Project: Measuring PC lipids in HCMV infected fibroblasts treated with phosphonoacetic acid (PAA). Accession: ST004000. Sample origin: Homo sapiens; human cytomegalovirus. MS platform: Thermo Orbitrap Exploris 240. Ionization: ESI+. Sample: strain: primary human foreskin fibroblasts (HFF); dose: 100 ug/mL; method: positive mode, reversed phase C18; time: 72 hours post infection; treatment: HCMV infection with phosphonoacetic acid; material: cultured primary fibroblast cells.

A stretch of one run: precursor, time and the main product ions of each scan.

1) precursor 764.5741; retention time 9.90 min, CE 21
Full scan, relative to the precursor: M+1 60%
above 40% of base peak | 102.1277
10-40% | 764.5738

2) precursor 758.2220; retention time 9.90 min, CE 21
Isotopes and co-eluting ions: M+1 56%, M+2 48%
above 40% of base peak | 758.2216
10-40% | 184.0731 / 281.0508 / 299.0618 / 355.0702 / 359.0284 / 415.0363 / 429.0872 / 503.1084
below 10% | 86.0123 / 94.0834 / 116.0909 / 149.0450 / 207.2465 / 221.0843 / 225.0427 / 239.0951 / 295.1041 / 341.0183 / 730.4040

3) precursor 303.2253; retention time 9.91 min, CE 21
above 40% of base peak | 102.1277
10-40% | 60.9816 / 225.9283 / 281.2926
below 10% | 148.8242

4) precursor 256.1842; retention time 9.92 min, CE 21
above 40% of base peak | 256.1841
below 10% | 125.1075 / 194.0093

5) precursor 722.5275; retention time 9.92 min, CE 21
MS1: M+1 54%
above 40% of base peak | 722.5269
10-40% | 551.3273 / 607.3915 / 663.4530
below 10% | 122.9325 / 142.0874 / 174.2095 / 271.2290 / 334.7760 / 389.0316 / 393.0738 / 495.2664 / 660.2135

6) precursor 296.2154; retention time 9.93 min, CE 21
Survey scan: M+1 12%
above 40% of base peak | 207.1856 / 296.2156
10-40% | 125.1073

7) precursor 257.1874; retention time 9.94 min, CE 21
above 40% of base peak | 257.1875
below 10% | 50.9479 / 91.8610 / 98.0376 / 156.9840 / 194.0100 / 195.0128

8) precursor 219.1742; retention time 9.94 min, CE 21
above 40% of base peak | 219.1742
below 10% | 123.0956 / 137.9980 / 145.0320

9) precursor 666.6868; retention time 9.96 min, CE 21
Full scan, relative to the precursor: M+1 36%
above 40% of base peak | 102.1277
10-40% | 74.1046 / 124.9824 / 153.0036 / 171.0143 / 184.1576 / 391.3070 / 427.2939 / 566.5712 / 629.6998 / 643.5906
below 10% | 93.9174 / 137.0090 / 282.9269

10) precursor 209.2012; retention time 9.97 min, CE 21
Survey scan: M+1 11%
above 40% of base peak | 209.2011
below 10% | 149.0234 / 167.0339

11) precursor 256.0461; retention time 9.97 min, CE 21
above 40% of base peak | 194.0092 / 256.0460
below 10% | 88.0757 / 125.1073

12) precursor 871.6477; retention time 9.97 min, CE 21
above 40% of base peak | 184.0732 / 209.2015
below 10% | 92.1026 / 150.0928 / 159.8628 / 339.9963

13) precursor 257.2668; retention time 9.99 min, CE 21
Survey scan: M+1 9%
above 40% of base peak | 257.2669
below 10% | 52.8943 / 67.8947 / 107.1182 / 141.0754 / 195.0128 / 196.0057 / 251.3109

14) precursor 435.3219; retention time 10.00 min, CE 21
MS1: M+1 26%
above 40% of base peak | 435.3256
10-40% | 133.0017 / 214.1055 / 408.9217

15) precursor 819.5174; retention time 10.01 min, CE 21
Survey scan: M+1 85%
above 40% of base peak | 117.0435 / 156.1747 / 184.0739 / 336.3927 / 430.8094 / 475.5727 / 482.0267 / 499.0924 / 521.1826 / 634.5850 / 681.0956
10-40% | 92.1122 / 679.5604

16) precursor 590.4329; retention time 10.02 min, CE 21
above 40% of base peak | 102.1277 / 590.4290
10-40% | 240.9889 / 313.3683 / 413.1690 / 522.7184

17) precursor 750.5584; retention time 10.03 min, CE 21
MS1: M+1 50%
above 40% of base peak | 88.1120 / 750.5583

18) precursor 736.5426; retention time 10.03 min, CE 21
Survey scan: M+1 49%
above 40% of base peak | 736.5426
10-40% | 551.3284 / 607.3887 / 663.4529
below 10% | 105.9421 / 206.8826 / 243.2954 / 355.7321 / 429.4727 / 495.2664 / 595.3083

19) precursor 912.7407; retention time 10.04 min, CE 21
above 40% of base peak | 184.0735 / 912.7418
below 10% | 100.1336 / 644.0871 / 768.8661 / 848.2226

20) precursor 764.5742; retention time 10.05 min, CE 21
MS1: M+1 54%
above 40% of base peak | 102.1276 / 764.5738

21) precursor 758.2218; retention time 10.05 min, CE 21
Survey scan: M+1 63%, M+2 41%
above 40% of base peak | 758.2212
10-40% | 184.0732 / 281.0509 / 299.0618 / 355.0696 / 359.0281 / 415.0361 / 429.0885
below 10% | 82.9572 / 115.0480 / 149.0451 / 167.0557 / 184.0825 / 221.0841 / 225.0427 / 239.0944 / 268.2894 / 277.7455 / 341.0167 / 409.0836 / 421.9994 / 503.1069

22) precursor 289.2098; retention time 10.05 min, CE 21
above 40% of base peak | 88.1121
10-40% | 52.9935 / 53.0201 / 117.9464 / 139.0583 / 236.2653

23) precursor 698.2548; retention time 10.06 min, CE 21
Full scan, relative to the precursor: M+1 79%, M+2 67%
above 40% of base peak | 221.0836 / 698.2523
10-40% | 98.1112 / 225.0418 / 235.9296 / 295.1039 / 362.0754 / 369.1230 / 372.3908 / 541.3997

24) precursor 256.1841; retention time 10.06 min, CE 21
above 40% of base peak | 256.1841
below 10% | 102.0912 / 125.1072 / 194.0093

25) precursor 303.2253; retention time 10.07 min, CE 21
above 40% of base peak | 102.1276
10-40% | 52.9314 / 85.9962

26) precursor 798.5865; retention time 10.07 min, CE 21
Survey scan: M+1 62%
above 40% of base peak | 184.0733 / 203.0851
10-40% | 96.0916 / 106.1098 / 130.9886 / 190.1393 / 326.3980 / 347.8593 / 719.1463

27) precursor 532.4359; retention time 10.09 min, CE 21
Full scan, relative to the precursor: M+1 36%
above 40% of base peak | 142.1228 / 172.1742 / 252.2857 / 375.4039 / 428.8731 / 468.4565

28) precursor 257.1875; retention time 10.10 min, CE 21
above 40% of base peak | 257.1876
below 10% | 72.9838 / 183.2203 / 188.2331 / 195.0132 / 203.0858

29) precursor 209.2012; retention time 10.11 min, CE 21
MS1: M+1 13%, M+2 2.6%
above 40% of base peak | 209.2011
below 10% | 149.0233 / 167.0340

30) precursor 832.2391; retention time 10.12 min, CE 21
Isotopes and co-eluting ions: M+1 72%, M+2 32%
above 40% of base peak | 184.0735 / 355.0701 / 832.2391
10-40% | 170.1904 / 299.0623 / 359.0288
below 10% | 113.0605 / 158.9642 / 160.0270 / 221.0844 / 239.0948 / 281.0504 / 457.3083 / 517.3726 / 517.4216 / 551.8807

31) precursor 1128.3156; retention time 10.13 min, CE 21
above 40% of base peak | 1128.3154
10-40% | 221.0844 / 281.0510 / 299.0617 / 355.0698 / 359.0283 / 429.0886
below 10% | 149.0448 / 167.0554 / 225.0428 / 239.0949 / 285.0096 / 295.1032 / 341.0177 / 344.9764 / 369.1216 / 400.9843 / 415.0364 / 503.1066 / 1111.2860

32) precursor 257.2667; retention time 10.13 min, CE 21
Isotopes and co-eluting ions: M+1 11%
above 40% of base peak | 257.2669
below 10% | 82.0493 / 83.8940 / 180.9957 / 195.0140 / 196.0054 / 220.2343

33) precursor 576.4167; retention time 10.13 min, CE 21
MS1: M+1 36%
above 40% of base peak | 88.1121 / 102.1279 / 576.4172
10-40% | 87.9314

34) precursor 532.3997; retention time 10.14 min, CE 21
above 40% of base peak | 142.1226
10-40% | 59.9848 / 61.0000 / 99.9762 / 186.2321 / 263.9711 / 286.8690 / 355.4153 / 373.2834

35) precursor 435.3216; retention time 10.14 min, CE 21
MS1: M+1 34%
above 40% of base peak | 435.3267
10-40% | 59.9440 / 102.0712 / 105.1394 / 381.4436 / 409.0887

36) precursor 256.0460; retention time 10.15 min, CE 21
above 40% of base peak | 194.0093 / 256.0460
below 10% | 88.0756 / 125.1072

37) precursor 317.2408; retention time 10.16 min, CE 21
above 40% of base peak | 102.1277
10-40% | 68.0108 / 165.9060 / 166.9086
below 10% | 91.9505

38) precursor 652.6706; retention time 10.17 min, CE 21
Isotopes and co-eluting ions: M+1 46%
above 40% of base peak | 88.1121 / 652.6697
10-40% | 565.5642
below 10% | 89.1017 / 261.1013 / 310.3120 / 530.7996 / 532.9937 / 556.0654 / 567.0475

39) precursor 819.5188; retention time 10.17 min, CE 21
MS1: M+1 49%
above 40% of base peak | 173.0511 / 184.2076 / 224.0299 / 415.4688

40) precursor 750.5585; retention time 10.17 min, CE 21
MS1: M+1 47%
above 40% of base peak | 88.1120 / 750.5583

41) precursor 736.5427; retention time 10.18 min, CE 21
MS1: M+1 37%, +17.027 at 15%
above 40% of base peak | 736.5419
10-40% | 607.3898 / 663.4532
below 10% | 88.1121 / 88.8970 / 152.9946 / 155.9422 / 207.0651 / 243.9940 / 370.1494 / 393.0882 / 419.8215 / 495.2652 / 551.3272 / 571.2603 / 586.1132 / 657.0246

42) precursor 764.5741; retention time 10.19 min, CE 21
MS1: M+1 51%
above 40% of base peak | 102.1277 / 764.5742

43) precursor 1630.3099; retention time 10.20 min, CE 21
above 40% of base peak | 150.8376 / 155.8235 / 189.3903 / 232.0687 / 235.7342 / 291.7090 / 339.2890 / 353.6750 / 404.1465 / 409.8414 / 416.7087 / 945.5425 / 998.0053

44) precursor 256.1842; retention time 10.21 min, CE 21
above 40% of base peak | 256.1841
below 10% | 88.0757 / 125.1072 / 194.0093

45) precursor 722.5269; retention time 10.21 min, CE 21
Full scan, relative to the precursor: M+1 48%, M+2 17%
above 40% of base peak | 722.5266
10-40% | 551.3274 / 607.3904 / 663.4531
below 10% | 142.1476 / 409.0698 / 495.2651 / 570.5079

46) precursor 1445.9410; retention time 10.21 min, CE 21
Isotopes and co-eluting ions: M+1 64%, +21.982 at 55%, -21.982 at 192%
above 40% of base peak | 1445.9421
10-40% | 575.5014 / 853.4359 / 871.4449
below 10% | 203.0851 / 244.0682 / 278.9401 / 296.9509 / 517.8134 / 601.5195 / 717.4386 / 800.0292 / 881.4628 / 966.5995 / 1242.1334 / 1399.6313

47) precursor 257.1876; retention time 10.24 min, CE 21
above 40% of base peak | 257.1875
below 10% | 60.9956 / 102.9027 / 133.1324 / 194.0097 / 195.0130

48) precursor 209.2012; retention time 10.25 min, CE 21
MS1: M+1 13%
above 40% of base peak | 209.2010
below 10% | 149.0233 / 167.0338

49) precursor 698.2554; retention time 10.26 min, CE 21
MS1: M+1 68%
above 40% of base peak | 369.1215 / 698.2527
10-40% | 94.1230 / 102.1277 / 102.8764 / 104.1407 / 110.9608 / 221.0851 / 242.0316 / 254.0464 / 281.0512 / 295.1030 / 299.0614 / 313.2741 / 368.2210 / 476.9008 / 555.3840 / 679.5616

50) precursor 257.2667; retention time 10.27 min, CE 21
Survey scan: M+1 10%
above 40% of base peak | 257.2669
below 10% | 82.8778 / 194.0102 / 195.0126 / 195.9558 / 202.0656

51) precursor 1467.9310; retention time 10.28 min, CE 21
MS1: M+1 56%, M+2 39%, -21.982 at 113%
above 40% of base peak | 575.5025 / 599.5015 / 625.5166 / 875.4155 / 876.4211 / 1451.9894 / 1467.9264
10-40% | 215.9009 / 400.2140 / 857.2225

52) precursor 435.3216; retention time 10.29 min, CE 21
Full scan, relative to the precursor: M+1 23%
above 40% of base peak | 435.3259
10-40% | 126.1641 / 139.0822 / 215.0363 / 298.3250

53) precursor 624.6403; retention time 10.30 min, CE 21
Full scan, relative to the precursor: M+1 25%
above 40% of base peak | 88.1119 / 513.2560
10-40% | 146.9925 / 189.0040 / 330.8730 / 473.2717 / 488.1725 / 503.9374 / 554.9308 / 566.5708

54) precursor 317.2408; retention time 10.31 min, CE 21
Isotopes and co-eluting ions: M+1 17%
above 40% of base peak | 102.1277
10-40% | 140.9376 / 199.8551 / 202.0654
below 10% | 61.9193 / 68.9435 / 314.0112

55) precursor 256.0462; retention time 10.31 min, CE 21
above 40% of base peak | 194.0092 / 256.0460
below 10% | 88.0757 / 125.1070

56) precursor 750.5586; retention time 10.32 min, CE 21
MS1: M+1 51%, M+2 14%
above 40% of base peak | 88.1121 / 750.5586

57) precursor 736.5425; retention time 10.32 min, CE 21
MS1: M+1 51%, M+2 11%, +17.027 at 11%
above 40% of base peak | 736.5424
10-40% | 551.3274 / 663.4520
below 10% | 178.0367 / 343.6658 / 495.2661 / 607.3897

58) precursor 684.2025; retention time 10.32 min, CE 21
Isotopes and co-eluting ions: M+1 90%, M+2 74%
above 40% of base peak | 684.2025
10-40% | 225.0431 / 341.0175 / 355.0708 / 359.0298 / 429.0885
below 10% | 71.8762 / 73.0468 / 80.8760 / 80.9253 / 83.8927 / 221.0839 / 237.0938 / 241.9473 / 281.0498 / 285.0081 / 450.4113

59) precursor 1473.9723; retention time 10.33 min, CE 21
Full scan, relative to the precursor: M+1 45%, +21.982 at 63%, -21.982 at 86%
above 40% of base peak | 1473.9700
10-40% | 274.9699
below 10% | 154.9113 / 202.0657 / 256.9591 / 278.9406 / 556.8335 / 575.5021 / 603.5331 / 625.5201 / 750.9246 / 849.4708 / 854.4413 / 871.4506 / 875.4832 / 877.4990 / 898.4698 / 899.4785 / 1105.9673 / 1437.7941

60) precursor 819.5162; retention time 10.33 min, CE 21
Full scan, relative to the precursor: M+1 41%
above 40% of base peak | 86.0810 / 156.1746 / 176.9165 / 225.7536 / 250.8512 / 283.1243 / 285.7802 / 358.9517 / 630.4977

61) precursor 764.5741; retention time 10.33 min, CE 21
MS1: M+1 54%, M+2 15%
above 40% of base peak | 102.1277
10-40% | 764.5739

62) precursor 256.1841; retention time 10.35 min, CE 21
above 40% of base peak | 256.1840
below 10% | 194.0093

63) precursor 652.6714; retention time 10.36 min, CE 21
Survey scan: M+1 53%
above 40% of base peak | 88.1121 / 652.6732
10-40% | 142.9744 / 565.5662
below 10% | 83.0829 / 115.0267 / 203.9803 / 226.9117 / 259.0585 / 304.1404 / 315.8958 / 391.6657 / 504.7978 / 511.5259 / 604.5284
